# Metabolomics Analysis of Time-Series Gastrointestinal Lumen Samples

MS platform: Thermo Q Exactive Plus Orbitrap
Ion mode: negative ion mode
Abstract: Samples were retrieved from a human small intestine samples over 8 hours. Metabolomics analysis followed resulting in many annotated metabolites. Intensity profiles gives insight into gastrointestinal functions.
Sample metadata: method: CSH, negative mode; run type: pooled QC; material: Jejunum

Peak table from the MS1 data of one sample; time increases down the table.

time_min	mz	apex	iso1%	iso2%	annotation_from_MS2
0.16	212.084	1.1e6	-	-
0.17	154.946	2.3e6	-	-
0.20	141.015	3.9e6	-	-
0.25	154.946	2.3e6	-	-
0.28	212.129	1.2e6	10	-
0.31	141.015	4.2e6	-	-
0.36	128.034	1.9e6	-	-
0.36	182.030	1.2e6	-	-
0.36	415.032	3.4e7	19	3
0.36	353.086	2.0e7	19	-	Chlorogenic Acid, C16H18O9 [M-H]-
0.36	191.054	1.1e7	-	-
0.36	179.033	9.0e6	10	-
0.36	437.047	5.0e6	-	-
0.36	367.101	3.1e6	-	-	C17H19O9-
0.36	230.011	1.9e6	-	-
0.36	337.091	1.1e6	-	-
0.36	189.002	1.1e6	-	-
0.36	449.107	1.1e6	-	-
0.37	425.068	1.5e6	-	-
0.37	197.806	1.1e6	-	-
0.38	484.281	3.1e6	26	-
0.38	273.006	3.0e6	-	-
0.38	187.096	3.0e6	-	-
0.38	548.261	2.5e6	-	-
0.38	188.985	2.0e6	-	-
0.38	230.995	1.3e6	-	-
0.38	258.990	1.2e6	-	-
0.38	204.980	1.1e6	-	-
0.39	464.299	8.1e7	30	4
0.39	448.305	7.0e7	28	5
0.39	514.282	3.2e7	30	5
0.39	446.289	2.4e6	30	-
0.39	186.112	1.8e6	6	-
0.39	498.287	5.4e7	29	3
0.39	806.415	1.4e6	-	-
0.39	963.595	1.3e6	-	-
0.39	212.064	1.1e6	-	-
0.40	215.031	2.5e7	7	33
0.40	369.119	7.4e6	-	-
0.40	377.084	6.3e6	14	35
0.40	217.047	6.2e6	-	-
0.40	341.107	6.0e6	15	-
0.40	401.128	5.8e6	19	-
0.40	391.287	5.6e6	20	-
0.40	161.044	5.4e6	6	-
0.40	219.044	2.2e6	-	-
0.40	143.033	1.6e6	-	-
0.40	227.053	1.4e6	-	-
0.40	212.130	1.4e6	-	-
0.40	503.159	1.2e6	-	-
0.40	325.183	1.1e6	-	-
0.41	335.076	3.3e7	18	3
0.41	181.070	1.5e7	6	1
0.41	367.103	1.3e7	14	-	C17H19O9-
0.41	179.054	1.0e7	7	-
0.41	180.065	1.8e6	-	-
0.42	130.086	7.4e6	7	-
0.42	217.001	4.5e6	-	-
0.42	233.065	3.5e6	10	10
0.42	173.044	2.1e6	-	-
0.42	310.149	1.6e6	-	-
0.42	212.085	1.2e6	-	-
0.42	269.087	1.1e6	-	-
0.42	171.101	6.4e6	9	-
0.42	305.022	1.9e6	11	-
0.43	141.015	4.5e7	5	1
0.43	223.018	2.4e6	-	-
0.43	126.999	1.4e6	-	-
0.44	464.299	5.3e7	30	-
0.44	150.054	2.4e7	8	-
0.44	164.070	2.6e6	-	-
0.44	546.302	2.3e6	23	-	C28H43F3NO6-
0.45	514.282	1.7e7	30	6
0.45	242.175	7.3e6	15	-	C13H24NO3-
0.45	221.117	3.4e6	16	-
0.45	446.289	1.6e6	-	-
0.45	365.086	1.8e6	18	-	C17H17O9-
0.46	448.305	2.4e8	28	5
0.46	498.287	1.2e8	30	4
0.46	530.307	6.9e6	31	5
0.46	897.618	2.9e6	47	-
0.46	580.290	1.9e6	33	-
0.46	124.572	1.3e6	-	-
0.47	554.313	1.3e6	-	-
0.48	556.329	1.2e7	37	-
0.48	193.049	2.1e6	7	-
0.48	506.346	1.1e6	-	-
0.51	158.059	5.0e6	11	-
0.51	515.302	3.8e6	31	-
0.52	482.292	1.2e7	28	3
0.52	432.310	2.4e6	28	-
0.52	212.064	1.9e6	-	-
0.54	339.264	1.2e7	21	2
0.54	540.334	1.7e6	30	-
0.54	212.128	1.2e6	10	-
0.57	535.307	4.9e6	34	-
0.57	311.221	1.3e6	19	-	C18H31O4-
0.58	157.122	1.1e6	-	-
0.59	277.180	7.7e6	18	-
0.59	212.083	2.0e6	-	-
0.59	154.946	1.6e6	-	-
0.60	265.147	9.3e6	12	-
0.62	212.133	1.0e6	11	-
0.62	297.151	1.2e7	17	4
0.62	174.952	1.0e6	-	-
0.63	154.946	2.0e6	-	-
0.63	499.308	1.9e6	31	-
0.65	232.923	1.4e6	-	-
0.66	171.137	1.5e6	9	-
0.68	154.946	2.3e6	-	-
0.70	476.276	4.3e6	26	-
0.70	309.173	1.2e6	-	-
0.71	311.167	3.2e7	20	5
0.71	212.017	1.2e6	-	-
0.74	295.226	3.6e6	20	2
0.75	293.211	4.6e6	20	-
0.76	325.183	4.4e7	19	5
0.76	293.178	6.8e6	-	-
0.76	297.242	5.5e6	-	-
0.76	339.198	1.9e6	-	-
0.76	271.227	1.7e6	-	-	C16H31O3-
0.76	269.211	1.6e6	18	-	C16H29O3-
0.76	735.379	1.2e6	-	-
0.76	212.129	1.1e6	10	-
0.77	141.015	4.1e6	-	-
0.79	154.946	2.5e6	-	-
0.86	154.946	2.4e6	-	-
0.89	325.183	4.9e6	20	4	C18H29O3S-
0.89	141.015	3.9e6	-	-
0.94	295.226	1.9e6	-	-
0.96	199.169	3.6e6	15	-
0.98	154.946	2.7e6	-	-
0.99	212.019	1.2e6	-	-
1.02	154.946	2.7e6	-	-
1.02	212.130	1.3e6	-	-
1.03	552.328	1.9e6	29	6
1.03	339.198	1.8e6	21	5
1.05	737.394	6.1e6	39	9
1.05	713.350	3.0e6	36	38
1.05	677.373	2.4e6	39	10
1.05	212.015	1.3e6	10	-
1.06	602.344	1.7e6	34	7
1.08	578.344	2.6e6	31	6
1.08	225.185	2.8e6	15	-
1.15	172.956	4.1e6	-	-	C7H3Cl2O-
1.15	154.946	2.8e6	-	-
1.16	578.344	6.5e6	29	6
1.16	212.017	1.3e6	11	-
1.18	476.276	1.3e6	26	-	LPE 18:2, C23H44NO7P [M-H]-
1.25	497.286	2.7e6	25	5	LPG 17:0, C23H47O9P [M-H]-
1.25	208.933	1.5e6	-	-
1.26	437.348	1.1e6	24	-
1.26	464.276	6.9e6	25	4	LPE 17:1, C22H44NO7P [M-H]-
1.26	212.018	1.4e6	-	-
1.29	554.344	3.2e6	29	6
1.29	212.132	1.3e6	-	-
1.38	551.297	3.7e6	29	29
1.39	301.216	3.7e7	23	2
1.39	299.200	1.1e7	21	-
1.39	575.341	4.0e6	35	7
1.40	515.320	1.1e6	29	-
1.41	540.328	6.0e6	28	6
1.41	489.275	2.4e6	-	-
1.41	1049.675	1.8e6	49	23
1.41	239.200	1.8e6	18	-
1.41	537.329	1.1e6	28	-
1.42	554.344	1.0e8	29	6	C26H53NO9P-
1.42	480.307	3.0e6	26	-	C23H47NO7P-
1.42	212.128	1.3e6	-	-
1.42	138.586	1.1e6	-	-
1.42	452.276	6.4e6	23	4	LPE 16:0, C21H44NO7P [M-H]-
1.42	580.360	2.6e6	36	7
1.42	187.096	1.2e6	12	-
1.46	373.203	2.5e6	21	64
1.47	277.216	1.2e8	19	2
1.47	212.015	1.4e6	-	-
1.48	359.219	2.1e6	20	-
1.49	154.946	2.2e6	-	-
1.50	575.341	1.4e6	29	-
1.50	551.297	1.1e6	31	32
1.50	227.200	4.2e7	16	1
1.53	172.956	3.9e6	-	-	C7H3Cl2O-
1.53	154.946	2.7e6	-	-
1.53	171.101	1.2e6	12	-
1.54	208.933	1.4e6	-	-
1.56	313.216	5.4e6	21	3
1.56	141.015	3.6e6	-	-
1.56	212.064	2.1e6	-	-
1.56	580.360	9.3e6	32	7	C28H55NO9P-
1.58	212.131	1.4e6	11	-
1.60	327.231	8.4e7	24	3
1.60	478.292	1.8e6	24	-	LPE 18:1, C23H46NO7P [M-H]-
1.60	409.234	1.7e6	30	4
1.60	363.208	1.6e6	27	35
1.60	425.215	1.3e6	21	41
1.60	501.196	1.2e6	28	20
1.62	411.273	4.8e6	26	4
1.62	387.229	1.9e6	23	31
1.67	313.216	4.7e6	23	3
1.67	361.258	3.8e6	20	3
1.69	253.216	9.7e7	17	1
1.69	335.219	2.4e6	20	29
1.69	349.204	1.5e6	21	73
1.69	212.017	1.4e6	-	-
1.72	411.274	3.7e6	24	5
1.72	387.229	1.3e6	24	25
1.74	232.923	1.2e6	-	-
1.75	154.946	2.7e6	-	-
1.76	367.242	1.2e6	-	-
1.77	568.360	6.7e6	33	6
1.77	241.216	3.9e6	18	-
1.78	361.258	1.7e6	23	-
1.80	339.208	1.6e6	29	36
1.80	212.129	1.5e6	-	-
1.80	303.232	2.5e8	22	2
1.80	401.215	3.2e6	25	50
1.80	399.219	2.6e6	26	-
1.80	607.471	2.4e6	46	9
1.80	629.453	1.3e6	35	-	C40H62NaO4-
1.81	385.234	4.8e6	20	2
1.81	477.196	1.7e6	26	19
1.84	154.946	2.3e6	-	-
1.85	387.274	2.4e6	23	-
1.87	154.946	2.2e6	-	-
1.89	241.216	1.1e7	18	-
1.90	453.196	1.1e6	-	-
1.91	379.210	2.3e6	-	-
1.91	212.016	1.3e6	-	-
1.91	378.218	1.9e6	-	-
1.92	315.208	1.1e6	-	-
1.93	280.521	1.3e6	-	-
1.93	212.131	1.3e6	-	-
1.93	280.322	1.3e6	-	-
1.93	277.951	1.3e6	-	-
1.93	279.232	1.1e9	20	2
1.93	559.471	2.5e7	41	8	C36H63O4-
1.94	361.235	1.4e7	20	2
1.94	375.219	1.1e7	21	69
1.94	581.453	8.0e6	39	9
1.94	347.219	2.3e6	-	-
1.94	301.216	1.5e6	-	-
1.95	611.505	1.8e6	51	-
1.96	387.273	2.0e6	27	-
1.97	154.946	2.3e6	-	-
2.00	329.247	7.5e6	25	3
2.00	154.946	2.4e6	-	-
2.07	212.083	2.3e6	-	-
2.08	413.289	3.6e7	26	4
2.08	389.245	1.3e7	24	31
2.08	399.273	4.5e6	25	4
2.10	267.232	1.7e7	18	2
2.10	212.018	1.3e6	-	-
2.11	437.289	1.2e6	28	-
2.14	212.015	1.3e6	-	-
2.15	232.923	1.2e6	-	-
2.15	154.946	2.8e6	-	-
2.15	208.933	1.2e6	-	-
2.16	172.956	4.0e6	-	-	C7H3Cl2O-
2.17	141.015	3.7e6	-	-
2.17	212.064	2.5e6	-	-
2.18	327.289	1.0e6	20	-
2.19	568.360	1.2e6	41	-
2.19	582.376	1.9e7	32	6	LPC 18:0, C26H54NO7P [M+CH3COO]-
2.20	413.289	5.1e7	26	4
2.20	389.245	1.3e7	26	28
2.20	399.273	6.5e6	23	8
2.20	392.290	1.1e6	-	-
2.22	401.235	1.2e6	29	79
2.22	305.247	5.3e7	22	2
2.23	480.308	4.9e6	22	4
2.23	387.250	1.2e6	27	-
2.27	154.946	2.4e6	-	-
2.28	208.933	1.2e6	-	-	C7H4Cl3O-
2.33	258.250	3.3e7	19	2
2.33	354.218	1.5e6	-	-
2.33	514.490	1.4e6	31	-
2.34	511.471	3.0e7	36	6
2.34	254.113	1.3e6	-	-
2.34	256.358	1.3e6	-	-
2.34	615.456	1.1e6	28	-
2.35	255.232	1.3e9	18	1
2.35	351.219	1.1e7	16	76
2.35	337.235	1.8e7	21	-
2.35	533.453	8.6e6	42	9	C32H62NaO4-
2.35	323.219	2.6e6	24	-
2.35	301.237	1.8e6	-	-
2.36	355.211	2.7e6	-	-
2.36	587.506	1.8e6	50	-
2.36	419.238	1.2e6	22	-
2.37	305.247	4.0e6	26	-	C20H34O2 [M-H]-
2.38	212.018	1.4e6	-	-
2.41	154.946	2.6e6	-	-
2.44	141.015	4.3e6	-	-
2.44	208.933	1.2e6	-	-
2.46	232.923	1.3e6	-	-
2.48	172.956	3.5e6	-	-
2.49	212.064	1.9e6	-	-
2.52	389.289	1.8e7	23	-
2.52	365.245	5.3e6	19	53
2.52	375.274	2.3e6	21	-
2.52	212.086	1.6e6	-	-
2.52	455.212	1.2e6	-	-
2.53	379.230	7.3e6	27	27
2.53	611.523	5.6e6	43	-
2.54	349.235	2.5e6	-	-
2.54	667.487	1.1e6	-	-
2.55	377.235	2.0e7	-	-
2.55	586.488	6.5e6	20	-
2.55	364.253	5.3e6	-	-
2.55	331.263	3.2e6	19	-
2.55	319.221	1.9e6	-	-
2.55	318.227	1.7e6	-	-
2.55	613.521	4.3e6	41	-
2.55	466.297	1.7e6	-	-
2.56	140.876	1.6e6	-	-
2.57	281.247	3.7e9	20	2
2.57	563.502	1.5e8	43	8	C36H67O4-
2.57	279.952	3.7e6	-	-
2.57	282.551	3.6e6	-	-
2.57	347.256	2.0e6	-	-
2.57	585.484	1.7e7	-	-	C36H66NaO4-
2.57	317.223	5.3e6	-	-
2.57	327.252	4.1e6	-	-	C19H35O4-
2.58	378.238	4.5e6	-	-
2.59	363.250	2.1e7	-	-
2.60	141.015	3.6e6	-	-
2.61	212.015	1.4e6	-	-
2.61	214.079	1.1e6	-	-
2.61	339.231	4.5e6	21	-
2.62	212.130	1.5e6	-	-
2.63	455.212	1.2e6	-	-
2.66	389.289	1.0e7	24	-
2.66	154.946	2.2e6	-	-
2.66	365.245	1.7e6	21	-
2.66	212.132	1.2e6	13	5
2.69	269.248	6.1e6	22	-
2.69	637.539	5.2e6	42	12	C39H73O6-
2.71	391.261	3.4e7	23	31
2.71	415.305	2.6e8	26	4
2.71	401.289	3.9e7	25	4
2.71	398.289	1.8e6	24	-
2.72	141.015	5.0e6	-	-
2.72	212.019	1.3e6	-	-
2.73	212.132	1.3e6	-	-
2.74	303.232	1.2e6	30	-
2.75	212.128	1.1e6	-	-
2.78	465.302	2.1e7	31	3
2.79	212.016	1.4e6	12	-
2.79	154.946	2.0e6	-	-
2.81	307.263	5.7e6	22	3
2.81	591.388	1.9e6	43	7
2.82	141.015	5.3e6	-	-
2.83	415.305	3.1e8	26	4
2.83	401.289	3.6e7	25	3
2.83	391.261	2.7e7	24	30
2.83	398.289	1.4e6	22	-
2.83	625.539	3.9e6	52	12
2.84	269.248	3.5e7	19	2
2.84	351.250	1.4e6	28	-
2.86	212.018	1.5e6	-	-
2.89	212.127	1.1e6	-	-
2.89	242.175	1.7e6	15	-	C13H24NO3-
2.89	157.122	1.0e6	10	-
2.92	172.956	3.4e6	-	-
2.92	154.946	2.4e6	-	-
2.92	232.923	1.4e6	-	-
2.95	403.305	6.2e6	27	4
2.95	379.261	2.2e6	23	33
3.00	208.933	1.3e6	-	-
3.00	154.946	2.1e6	-	-
3.02	295.263	6.5e6	21	2
3.03	242.175	1.9e6	14	-	C13H24NO3-
3.03	212.131	1.4e6	9	-
3.03	157.122	1.3e6	8	-
3.05	403.305	2.5e8	25	4
3.05	141.015	6.0e6	-	-
3.05	386.290	1.2e6	28	-
3.05	212.127	1.0e6	-	-
3.05	389.289	2.7e7	23	-
3.05	379.261	1.9e7	23	33
3.05	269.248	4.7e6	16	-
3.05	377.271	1.9e6	-	-
3.11	461.248	1.2e6	38	-
3.11	208.933	1.0e6	-	-
3.12	154.946	2.1e6	-	-
3.14	441.248	1.1e6	28	-
3.17	141.015	5.9e6	-	-
3.17	392.290	2.6e6	9	2
3.18	457.315	2.8e7	28	5
3.20	681.565	2.7e6	58	-
3.20	283.263	1.3e9	20	2
3.20	365.266	2.6e7	22	3
3.20	567.534	2.4e7	41	10
3.20	379.251	2.0e7	21	29
3.20	391.287	1.3e7	-	-
3.20	433.271	1.2e7	23	36
3.20	589.516	8.6e6	41	7	C36H70NaO4-
3.20	615.537	8.2e6	45	12
3.20	367.242	7.7e6	20	36
3.20	351.250	3.3e6	24	-
